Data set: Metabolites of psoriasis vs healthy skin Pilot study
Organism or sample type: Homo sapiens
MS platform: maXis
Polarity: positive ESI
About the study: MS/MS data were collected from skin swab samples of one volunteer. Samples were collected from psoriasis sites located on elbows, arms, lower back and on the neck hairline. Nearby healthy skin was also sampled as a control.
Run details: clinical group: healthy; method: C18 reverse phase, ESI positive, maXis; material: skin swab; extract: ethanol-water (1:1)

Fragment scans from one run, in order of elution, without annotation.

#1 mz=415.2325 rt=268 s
m/z | Int. [%]
---: | ---:
93.0692 | 19
97.0999 | 40
107.0882 | 20
125.0983 | 20
143.1068 | 20
149.0629 | 17
161.0114 | 18
167.0401 | 17
167.0992 | 17
171.1010 | 16
181.0529 | 17
189.1117 | 17
197.1144 | 19
213.1005 | 16
221.1232 | 17
227.1290 | 17
236.1020 | 22
241.1166 | 17
242.1147 | 22
259.2472 | 17
285.1470 | 16
288.0446 | 17
288.9158 | 17
298.2245 | 17
303.2300 | 17
307.2032 | 17
330.1567 | 16
333.2197 | 19
360.2596 | 17
361.2375 | 16
372.2164 | 18
381.2763 | 21
397.2279 | 20
400.2277 | 19
413.2534 | 16
415.2354 | 100

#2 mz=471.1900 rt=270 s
m/z | Int. [%]
---: | ---:
91.0512 | 34
123.0809 | 27
125.0997 | 38
127.0739 | 30
131.0463 | 30
133.1002 | 31
135.0822 | 25
140.0672 | 29
181.0876 | 27
181.1196 | 24
189.1163 | 28
209.0468 | 26
209.1577 | 29
213.1249 | 57
213.1586 | 33
223.0490 | 22
223.0846 | 23
227.0609 | 29
250.1139 | 27
263.0799 | 47
287.0705 | 26
301.1016 | 32
302.0880 | 24
322.0831 | 35
348.6650 | 35
359.1813 | 25
369.1049 | 25
373.2413 | 23
387.0273 | 24
417.2932 | 26
435.2706 | 36
458.5449 | 26
469.2413 | 25
469.2848 | 24
469.3566 | 25
471.1911 | 100

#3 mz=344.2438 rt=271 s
m/z | Int. [%]
---: | ---:
83.0480 | 77
105.0684 | 48
109.1024 | 97
125.0916 | 63
134.1088 | 67
141.0901 | 42
167.1095 | 59
172.0253 | 56
177.0943 | 81
179.1026 | 47
193.1250 | 100
201.1060 | 44
212.0310 | 48
212.9032 | 70
219.1765 | 62
227.1259 | 36
245.8532 | 21
263.1894 | 63
269.0918 | 23
273.1868 | 44
274.1372 | 71
274.1899 | 60
291.2010 | 63
295.0710 | 62
309.2029 | 51
310.2314 | 41
311.1740 | 59
311.2126 | 60
313.1480 | 73
322.1471 | 60
325.1190 | 62
325.2266 | 48
328.2522 | 84
340.2161 | 52
342.2358 | 45

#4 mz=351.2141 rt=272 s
m/z | Int. [%]
---: | ---:
101.0604 | 72
123.1139 | 87
151.1110 | 85
153.1265 | 97
167.1094 | 97
183.1020 | 67
198.0896 | 72
229.1195 | 84
238.9942 | 59
239.1172 | 100
245.1490 | 28
253.0683 | 54
261.0747 | 33
263.0797 | 43
285.1300 | 28
286.1884 | 89
293.0765 | 72
294.0575 | 71
298.2277 | 67
306.0125 | 75
309.2132 | 97
313.2077 | 64
315.1951 | 84
331.1868 | 90
333.3029 | 34
349.1957 | 77

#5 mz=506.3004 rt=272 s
m/z | Int. [%]
---: | ---:
135.0451 | 73
137.1020 | 100
176.0613 | 73
182.0571 | 82
184.0852 | 81
185.0845 | 58
189.1114 | 81
193.0991 | 93
196.1052 | 62
199.1093 | 72
207.1155 | 65
221.0581 | 68
221.1408 | 77
223.0903 | 58
230.9436 | 64
245.1118 | 76
281.1028 | 65
285.1737 | 57
290.1096 | 61
299.1450 | 53
337.1429 | 68
363.1554 | 91
365.2648 | 73
387.2030 | 58
391.1993 | 57
423.3195 | 54
443.1843 | 68
461.6786 | 92
469.2614 | 47
469.3303 | 68
471.2617 | 55
481.1307 | 72
489.3722 | 95
491.2562 | 82
503.2159 | 61
503.2997 | 65

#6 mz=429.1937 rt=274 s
m/z | Int. [%]
---: | ---:
95.0861 | 65
114.1046 | 61
133.0637 | 55
150.1084 | 51
161.1022 | 100
165.0905 | 52
169.0838 | 56
183.0967 | 57
191.1153 | 66
199.1571 | 54
201.0045 | 62
227.1319 | 56
231.1401 | 68
245.1399 | 55
263.1571 | 45
265.1118 | 61
267.1744 | 44
268.1631 | 59
280.9995 | 49
297.1747 | 65
305.0848 | 49
309.2622 | 51
315.0434 | 43
331.1109 | 46
333.2195 | 44
349.1289 | 47
353.1259 | 44
354.9064 | 47
361.0485 | 43
393.2349 | 65
393.2734 | 47
395.3231 | 59
404.1665 | 46
411.2350 | 47
412.1789 | 46
427.2226 | 43

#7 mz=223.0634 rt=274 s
m/z | Int. [%]
---: | ---:
99.0402 | 7
113.9645 | 11
137.0974 | 13
146.8455 | 12
147.0648 | 12
159.9770 | 15
162.9672 | 12
169.0347 | 11
180.9805 | 12
181.0500 | 15
189.0843 | 10
191.0005 | 14
192.0013 | 12
192.9832 | 10
195.1294 | 14
196.9720 | 10
199.1319 | 16
201.0947 | 11
202.0826 | 16
202.1024 | 16
207.0349 | 29
207.1385 | 10
209.0099 | 29
210.0186 | 10
210.9930 | 10
211.0132 | 10
215.8721 | 11
223.0638 | 100

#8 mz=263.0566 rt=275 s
m/z | Int. [%]
---: | ---:
107.0481 | 27
123.0456 | 30
124.9204 | 10
133.0886 | 17
137.1090 | 39
140.1165 | 22
167.1069 | 28
170.0597 | 32
193.0854 | 22
204.1282 | 17
207.0298 | 15
223.0651 | 21
224.0701 | 23
225.0465 | 18
239.0988 | 25
242.1269 | 24
243.0558 | 6
257.1325 | 40
261.1262 | 20
263.0527 | 100

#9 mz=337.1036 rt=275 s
m/z | Int. [%]
---: | ---:
95.0861 | 100
97.1089 | 71
110.0701 | 87
121.0667 | 71
125.9268 | 8
141.0618 | 62
189.1144 | 61
191.0769 | 97
195.0794 | 52
199.0561 | 79
216.0503 | 31
219.1735 | 57
222.1057 | 26
227.0180 | 51
235.1407 | 60
256.0721 | 47
265.0892 | 82
270.0775 | 60
273.1868 | 42
291.1942 | 64
308.9058 | 48
313.2078 | 82
317.0791 | 51
318.1916 | 44
323.0790 | 82
327.1402 | 31
335.1777 | 45
337.1051 | 79

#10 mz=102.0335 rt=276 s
m/z | Int. [%]
---: | ---:
79.0147 | 29
88.0240 | 100
97.0296 | 41
100.1074 | 16

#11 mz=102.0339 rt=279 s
m/z | Int. [%]
---: | ---:
79.0164 | 43
84.9593 | 40
88.0220 | 100
97.0285 | 54

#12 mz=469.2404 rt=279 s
m/z | Int. [%]
---: | ---:
110.0617 | 31
161.1349 | 33
167.1017 | 38
179.1424 | 18
185.1196 | 26
193.0908 | 29
199.1430 | 18
201.0157 | 23
202.1617 | 25
207.0983 | 22
211.0911 | 31
223.1319 | 28
225.1110 | 23
263.0732 | 21
265.0891 | 27
267.1256 | 27
268.1435 | 29
273.0520 | 20
301.1736 | 18
312.1741 | 21
313.0986 | 18
379.2214 | 20
386.1319 | 21
393.2308 | 18
403.3035 | 20
435.2310 | 39
435.2642 | 18
446.6982 | 27
451.3488 | 21
453.2881 | 22
453.3402 | 29
466.2389 | 29
467.2271 | 18
467.2812 | 29
467.2932 | 26
469.2409 | 100

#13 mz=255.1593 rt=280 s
m/z | Int. [%]
---: | ---:
97.0971 | 11
103.0486 | 17
105.0358 | 18
110.1097 | 25
121.0667 | 18
126.0985 | 20
133.1046 | 22
137.0917 | 21
139.0736 | 13
141.0522 | 19
151.1488 | 19
163.0762 | 19
169.1793 | 21
177.1630 | 23
181.0820 | 13
183.1827 | 13
191.1378 | 7
195.1387 | 100
196.1452 | 23
197.1473 | 18
199.0992 | 16
200.1008 | 12
209.1144 | 18
211.9643 | 12
213.0945 | 16
219.0880 | 11
223.0636 | 16
231.1249 | 20
237.2227 | 11
239.1399 | 13
243.1890 | 7
255.1630 | 64

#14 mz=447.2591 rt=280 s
m/z | Int. [%]
---: | ---:
82.0257 | 20
99.0421 | 17
101.0584 | 16
106.0754 | 22
107.0831 | 17
109.0982 | 15
133.0652 | 100
134.0677 | 17
153.0945 | 24
169.1173 | 15
189.1173 | 14
199.0728 | 16
213.1265 | 24
219.1381 | 22
241.1462 | 14
243.1611 | 14
245.1409 | 16
251.0829 | 19
259.1349 | 15
259.1613 | 17
279.1281 | 32
292.1583 | 17
293.2263 | 19
297.1357 | 28
335.1200 | 14
338.1474 | 17
389.2319 | 19
395.2478 | 15
398.8842 | 15
407.2014 | 15
411.1704 | 14
411.2309 | 14
429.1924 | 18
429.2552 | 23
429.6667 | 15
445.2221 | 18

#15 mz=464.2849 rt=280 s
m/z | Int. [%]
---: | ---:
126.0985 | 45
133.0652 | 100
134.0627 | 42
135.0844 | 52
140.0694 | 47
189.1033 | 42
191.9599 | 49
196.1108 | 42
210.0123 | 50
213.1439 | 44
221.0374 | 55
227.1228 | 56
239.1725 | 63
240.1317 | 50
241.1441 | 69
245.1384 | 94
249.1180 | 45
250.1105 | 48
253.1505 | 47
259.1569 | 62
267.1548 | 46
269.1373 | 58
269.1960 | 54
281.1660 | 45
285.0998 | 60
297.1712 | 58
298.1315 | 44
337.1793 | 47
363.2463 | 62
428.2750 | 45
429.1921 | 47
445.1953 | 56
445.3338 | 60
447.2530 | 44
448.8268 | 50
462.2862 | 45

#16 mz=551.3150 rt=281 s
m/z | Int. [%]
---: | ---:
99.0421 | 29
113.9623 | 34
114.0621 | 36
119.0800 | 32
133.0610 | 38
166.1035 | 34
171.1047 | 41
181.0900 | 51
211.0911 | 29
211.1315 | 30
279.1164 | 50
290.1807 | 30
291.1873 | 29
299.0384 | 39
320.1413 | 30
323.1897 | 29
325.1583 | 31
328.9115 | 32
335.0545 | 39
337.0917 | 36
337.1193 | 39
376.2156 | 48
405.2181 | 29
495.2739 | 34
511.1760 | 37
515.2718 | 34
526.9777 | 42
532.0143 | 30
532.2941 | 30
537.3051 | 32
545.9550 | 34
548.3469 | 32
549.1851 | 44
549.2986 | 68
549.3513 | 58
551.3173 | 100

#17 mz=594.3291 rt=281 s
m/z | Int. [%]
---: | ---:
111.1237 | 96
123.1183 | 86
151.0768 | 79
181.0847 | 75
182.1134 | 84
210.1188 | 77
227.1256 | 64
230.1105 | 78
232.0718 | 73
243.1301 | 94
249.1118 | 81
250.1420 | 89
279.1561 | 74
279.1995 | 93
283.1328 | 66
285.0562 | 70
293.0935 | 68
302.0920 | 74
325.2228 | 96
329.1206 | 93
349.2105 | 70
365.1736 | 82
402.2502 | 64
483.3221 | 68
487.1099 | 74
514.3000 | 81
525.3819 | 70
529.3171 | 70
530.2230 | 78
531.4918 | 93
537.3374 | 64
541.3586 | 77
543.1177 | 75
554.2046 | 64
555.3002 | 100
591.3047 | 70

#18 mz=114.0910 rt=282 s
m/z | Int. [%]
---: | ---:
111.5096 | 13
114.0909 | 100

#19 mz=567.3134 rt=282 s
m/z | Int. [%]
---: | ---:
107.0830 | 39
129.0850 | 42
140.0670 | 41
149.0943 | 40
161.0541 | 36
163.1091 | 37
175.1445 | 39
203.1322 | 42
209.1172 | 35
221.1584 | 32
226.1440 | 38
227.1406 | 38
239.1355 | 31
243.1579 | 32
251.1238 | 42
255.1279 | 42
265.1018 | 40
267.0962 | 45
302.2819 | 36
355.1214 | 33
358.2131 | 33
367.1667 | 39
380.2129 | 38
403.7146 | 37
411.2266 | 37
425.2768 | 36
454.9965 | 38
463.0761 | 35
499.3345 | 38
503.2959 | 37
507.3043 | 49
529.2775 | 40
531.3953 | 44
534.3092 | 36
565.3650 | 61
567.3067 | 100

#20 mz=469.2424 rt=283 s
m/z | Int. [%]
---: | ---:
101.0564 | 89
110.1034 | 92
121.1039 | 82
125.1138 | 88
137.1462 | 92
205.0864 | 73
206.1183 | 76
209.1259 | 72
217.0859 | 88
219.1028 | 95
227.0899 | 61
229.1195 | 68
233.0845 | 70
233.1877 | 76
243.0929 | 78
283.1095 | 82
283.1597 | 72
304.1895 | 87
305.2097 | 61
315.1774 | 61
340.2307 | 77
354.1988 | 72
376.1385 | 76
391.2072 | 97
397.1749 | 70
400.7247 | 61
413.2127 | 69
422.3060 | 69
433.2874 | 68
449.2481 | 62
453.4207 | 61
466.2346 | 65
467.1236 | 73
467.2052 | 62
467.2985 | 100
467.3685 | 84

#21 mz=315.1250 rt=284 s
m/z | Int. [%]
---: | ---:
82.9429 | 22
90.9848 | 34
105.0358 | 27
149.0618 | 100
156.0356 | 19
179.1052 | 19
186.1055 | 23
199.1318 | 24
201.1652 | 15
205.1576 | 20
210.1218 | 24
220.1103 | 21
229.1014 | 25
238.1222 | 16
242.8853 | 23
244.0392 | 17
251.1397 | 26
254.8836 | 18
277.2200 | 32
278.2437 | 19
279.1298 | 20
279.1995 | 34
279.2294 | 29
281.1394 | 21
281.1728 | 21
295.1904 | 24
299.2138 | 27
312.8770 | 17
315.1245 | 10

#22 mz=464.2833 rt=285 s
m/z | Int. [%]
---: | ---:
85.0253 | 50
116.1373 | 69
149.0241 | 57
149.0628 | 39
152.0460 | 48
159.0798 | 54
189.1143 | 53
190.1326 | 50
193.0910 | 85
203.1267 | 47
209.0972 | 53
233.1118 | 49
233.1512 | 49
237.0742 | 77
241.1465 | 40
245.1429 | 100
253.1536 | 46
256.0497 | 48
259.1510 | 50
261.1036 | 40
261.1486 | 57
265.1392 | 40
281.1427 | 41
285.1367 | 48
312.1566 | 48
317.1746 | 41
342.0996 | 49
398.2334 | 41
409.3383 | 37
411.2599 | 38
426.2287 | 38
429.2551 | 56
441.1986 | 38
442.7282 | 68
446.2656 | 41
449.1764 | 37

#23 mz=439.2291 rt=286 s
m/z | Int. [%]
---: | ---:
76.0426 | 31
99.0441 | 20
115.1069 | 17
147.0840 | 14
157.0827 | 20
161.0945 | 14
179.1131 | 24
185.0952 | 26
200.0782 | 23
208.1409 | 18
235.1344 | 16
241.1255 | 22
243.1300 | 18
250.1608 | 15
257.7191 | 15
262.0327 | 15
262.1775 | 18
279.1628 | 21
282.1669 | 19
285.0762 | 15
324.2232 | 16
333.1613 | 19
347.0924 | 16
368.1769 | 30
379.2477 | 23
385.2533 | 16
417.2187 | 21
419.1863 | 19
420.0415 | 21
422.2404 | 17
423.2704 | 23
437.2174 | 19
437.2503 | 33
437.2757 | 22
437.6937 | 17
439.2281 | 100

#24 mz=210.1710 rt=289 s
m/z | Int. [%]
---: | ---:
100.0974 | 37
121.0644 | 40
127.0737 | 24
138.1286 | 38
147.1129 | 28
149.0598 | 41
151.0694 | 20
165.0521 | 32
165.1083 | 14
165.1696 | 21
182.0811 | 28
196.9189 | 100
196.9998 | 5
200.0500 | 21
200.7930 | 8

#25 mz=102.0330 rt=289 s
m/z | Int. [%]
---: | ---:
84.9611 | 39
88.0245 | 100
97.0285 | 58

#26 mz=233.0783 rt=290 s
m/z | Int. [%]
---: | ---:
163.0279 | 38
175.1077 | 34
210.1073 | 42
211.0102 | 18
215.1628 | 32
216.9042 | 41
217.1086 | 58
233.0803 | 100

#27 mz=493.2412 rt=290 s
m/z | Int. [%]
---: | ---:
121.1038 | 19
153.0944 | 25
179.1104 | 22
213.1148 | 26
220.0984 | 27
225.0542 | 17
233.1116 | 18
239.1570 | 21
243.1269 | 27
245.1397 | 24
247.1252 | 24
249.1072 | 17
249.1368 | 17
259.1637 | 23
263.0634 | 18
295.1731 | 25
303.1743 | 22
307.2656 | 20
310.2312 | 20
317.2240 | 23
339.2192 | 22
359.2901 | 20
377.2341 | 29
392.2694 | 24
429.3452 | 18
434.2361 | 32
450.7660 | 21
454.3480 | 22
459.3278 | 25
473.2531 | 19
474.3175 | 28
477.3052 | 19
478.3264 | 19
482.2736 | 30
491.2643 | 19
493.2427 | 100

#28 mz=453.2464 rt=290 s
m/z | Int. [%]
---: | ---:
137.0973 | 18
140.0059 | 16
161.1323 | 16
162.0547 | 13
163.1447 | 17
171.1137 | 21
181.0793 | 18
209.1143 | 15
210.1447 | 15
217.0799 | 18
217.1385 | 20
226.1172 | 19
227.0778 | 18
233.0722 | 16
261.0328 | 17
263.0832 | 19
267.1222 | 13
277.0941 | 15
337.1062 | 13
339.2778 | 19
344.2833 | 16
350.9474 | 18
360.1648 | 18
360.2252 | 12
383.1608 | 10
388.0952 | 12
389.1886 | 10
400.3267 | 16
406.3392 | 17
407.1972 | 16
413.2084 | 16
435.2475 | 15
435.3180 | 10
451.1544 | 12
451.2557 | 16
453.2469 | 100

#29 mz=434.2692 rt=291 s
m/z | Int. [%]
---: | ---:
93.0691 | 40
97.0638 | 31
107.0789 | 56
125.0982 | 38
125.1449 | 52
153.1288 | 36
166.0573 | 29
179.0785 | 46
189.1115 | 100
201.1340 | 30
203.1464 | 39
209.1344 | 39
227.1311 | 33
234.1265 | 30
243.0308 | 35
245.1428 | 35
246.1429 | 37
260.0670 | 31
265.0177 | 40
327.2226 | 29
330.1816 | 45
333.1467 | 45
335.1818 | 49
337.2121 | 31
337.8037 | 32
355.2245 | 30
363.3106 | 45
378.1884 | 31
381.1866 | 30
401.2540 | 33
406.1068 | 44
413.2206 | 32
413.2690 | 39
418.1857 | 36
432.2045 | 32
434.2696 | 34

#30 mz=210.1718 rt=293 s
m/z | Int. [%]
---: | ---:
82.0672 | 25
85.0821 | 25
89.0590 | 40
95.0842 | 23
100.0994 | 100
101.0285 | 4
113.0644 | 28
135.1145 | 14
136.1216 | 20
138.1305 | 12
139.1323 | 29
149.0583 | 27
177.0520 | 24
195.1239 | 26
210.1680 | 25

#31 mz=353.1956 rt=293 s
m/z | Int. [%]
---: | ---:
114.0940 | 32
115.1113 | 27
119.0823 | 28
127.0761 | 42
167.0632 | 37
167.1032 | 79
191.9986 | 28
196.9777 | 35
203.1353 | 33
217.1241 | 42
218.8587 | 35
223.0934 | 34
248.1653 | 54
277.1506 | 43
315.1635 | 32
318.2626 | 22
319.8073 | 18
332.9439 | 33
333.1761 | 38
336.2093 | 32
351.2099 | 35
351.2682 | 33
353.1957 | 100

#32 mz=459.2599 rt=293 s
m/z | Int. [%]
---: | ---:
106.1144 | 50
125.0605 | 52
133.1001 | 61
142.0884 | 53
171.1217 | 40
175.0710 | 51
181.1142 | 49
191.1016 | 41
199.0646 | 45
227.1332 | 84
241.1505 | 41
245.1368 | 54
253.1443 | 72
260.1313 | 42
261.1070 | 45
263.1830 | 39
271.1578 | 88
287.0872 | 69
310.0670 | 41
313.2114 | 54
333.1653 | 67
361.2450 | 43
367.2243 | 39
368.1506 | 47
387.1719 | 62
396.2447 | 48
411.1787 | 45
415.2602 | 69
423.2305 | 100
440.2140 | 48
441.2109 | 48
441.2416 | 50
441.3284 | 41
442.2499 | 100
457.2310 | 47
457.2898 | 50

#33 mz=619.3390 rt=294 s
m/z | Int. [%]
---: | ---:
97.0991 | 38
101.0625 | 37
150.9377 | 47
151.0769 | 100
165.0829 | 46
176.0878 | 45
179.0654 | 37
181.0527 | 37
184.1015 | 39
187.0914 | 40
193.1213 | 39
213.1150 | 37
227.1271 | 40
231.1333 | 42
233.1180 | 40
243.1272 | 41
245.1368 | 55
287.1209 | 37
293.1686 | 40
301.0910 | 45
304.1966 | 47
321.1062 | 45
339.6994 | 37
341.1115 | 37
397.2199 | 37
431.2384 | 46
445.2155 | 49
449.2399 | 39
457.9872 | 42
509.2321 | 68
527.3207 | 38
566.3812 | 40
587.3909 | 49
601.3079 | 38
617.3412 | 37
617.3955 | 40

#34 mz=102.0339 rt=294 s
m/z | Int. [%]
---: | ---:
79.0179 | 74
88.0232 | 100
97.0269 | 27
100.0339 | 29

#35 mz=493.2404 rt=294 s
m/z | Int. [%]
---: | ---:
123.0479 | 15
125.0628 | 10
125.0961 | 10
127.1131 | 12
133.0704 | 13
140.1378 | 11
167.0736 | 14
169.0503 | 11
193.0993 | 10
196.0303 | 11
198.9805 | 11
209.1175 | 9
213.1209 | 9
227.1299 | 27
249.1152 | 9
255.1473 | 16
261.1039 | 10
305.1336 | 12
317.1997 | 10
325.1658 | 13
327.0973 | 13
333.1690 | 10
338.1039 | 10
369.1623 | 12
392.7938 | 13
398.2695 | 11
415.1713 | 9
450.1772 | 12
457.3027 | 10
459.2135 | 11
475.3058 | 11
475.3579 | 11
480.0678 | 14
491.2215 | 11
491.2921 | 13
493.2402 | 100

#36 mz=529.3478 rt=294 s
m/z | Int. [%]
---: | ---:
127.1120 | 14
137.0975 | 19
148.1179 | 15
155.0811 | 17
158.0811 | 15
175.1105 | 13
184.9279 | 20
189.1254 | 18
201.1287 | 13
201.1485 | 20
207.1358 | 14
209.1233 | 20
226.0906 | 14
235.1531 | 17
247.1705 | 14
253.1697 | 17
273.1015 | 13
282.1907 | 16
285.1404 | 14
289.1592 | 15
293.2130 | 15
338.1916 | 17
350.8511 | 18
383.2353 | 16
413.1525 | 17
417.2193 | 15
433.2679 | 19
442.4945 | 14
460.2706 | 14
472.6787 | 19
473.3532 | 15
491.2038 | 17
492.3412 | 16
509.9997 | 17
527.3218 | 16
529.3489 | 100

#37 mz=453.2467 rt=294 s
m/z | Int. [%]
---: | ---:
97.0992 | 13
163.1120 | 10
169.1020 | 12
205.1151 | 13
213.1151 | 10
227.1290 | 15
229.1167 | 10
243.1645 | 9
245.1556 | 8
251.1588 | 12
257.1008 | 10
268.1666 | 16
269.1213 | 8
275.1356 | 10
277.1143 | 9
280.2105 | 11
292.1757 | 13
293.2061 | 8
332.7591 | 9
337.1862 | 12
338.2099 | 12
339.2417 | 10
353.1262 | 9
391.2430 | 12
407.1978 | 9
417.2356 | 8
419.2684 | 11
429.1728 | 12
433.2183 | 11
446.2325 | 11
450.3236 | 9
451.1772 | 9
451.2369 | 12
451.2749 | 12
451.6873 | 14
453.2437 | 100

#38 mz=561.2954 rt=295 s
m/z | Int. [%]
---: | ---:
109.0630 | 52
111.0800 | 53
134.0882 | 57
141.9723 | 53
165.0651 | 71
193.1269 | 51
197.1284 | 60
199.1348 | 68
210.0903 | 55
213.1093 | 67
227.1304 | 58
227.1578 | 49
231.1342 | 73
233.0786 | 61
251.0706 | 58
253.8724 | 52
273.1640 | 55
331.1111 | 58
343.1855 | 52
345.2214 | 50
351.1789 | 69
353.2233 | 57
373.2227 | 53
387.2073 | 100
397.2704 | 62
501.1004 | 51
505.3727 | 55
513.2057 | 57
527.2986 | 60
529.2972 | 57
529.3323 | 58
533.9058 | 54
535.3399 | 57
543.2787 | 62
543.7439 | 50
545.3908 | 72

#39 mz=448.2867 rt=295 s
m/z | Int. [%]
---: | ---:
118.0930 | 35
125.0952 | 43
131.0850 | 34
133.0661 | 73
134.0813 | 45
137.0975 | 39
140.0696 | 44
171.1114 | 34
187.1322 | 42
192.0813 | 42
201.1090 | 39
212.1759 | 37
223.2479 | 39
227.1354 | 75
229.1348 | 33
243.1552 | 35
245.1307 | 33
254.1417 | 38
257.1741 | 34
262.2229 | 42
276.1588 | 35
279.1288 | 100
285.1673 | 35
347.2188 | 34
353.3952 | 33
361.2112 | 48
367.2054 | 43
390.0485 | 35
391.2155 | 37
393.2234 | 39
413.2516 | 53
423.2343 | 42
429.1889 | 65
430.2054 | 58
433.2638 | 39
438.7347 | 40

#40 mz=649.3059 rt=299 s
m/z | Int. [%]
---: | ---:
91.0549 | 11
111.0449 | 8
153.0896 | 8
155.0709 | 50
169.0889 | 10
173.0815 | 22
174.0859 | 11
181.0473 | 8
193.0829 | 10
217.1076 | 12
247.0984 | 12
290.1672 | 9
325.1870 | 8
337.1009 | 14
386.2296 | 9
389.1810 | 12
409.0408 | 9
409.9701 | 9
417.1418 | 9
433.1985 | 11
447.2615 | 8
456.2146 | 9
474.3091 | 8
499.2015 | 9
506.2306 | 10
561.2892 | 8
609.2129 | 9
613.3378 | 10
616.3336 | 10
617.3457 | 8
626.6915 | 9
629.6312 | 9
636.3732 | 9
641.3427 | 9
646.4122 | 8
649.3121 | 100
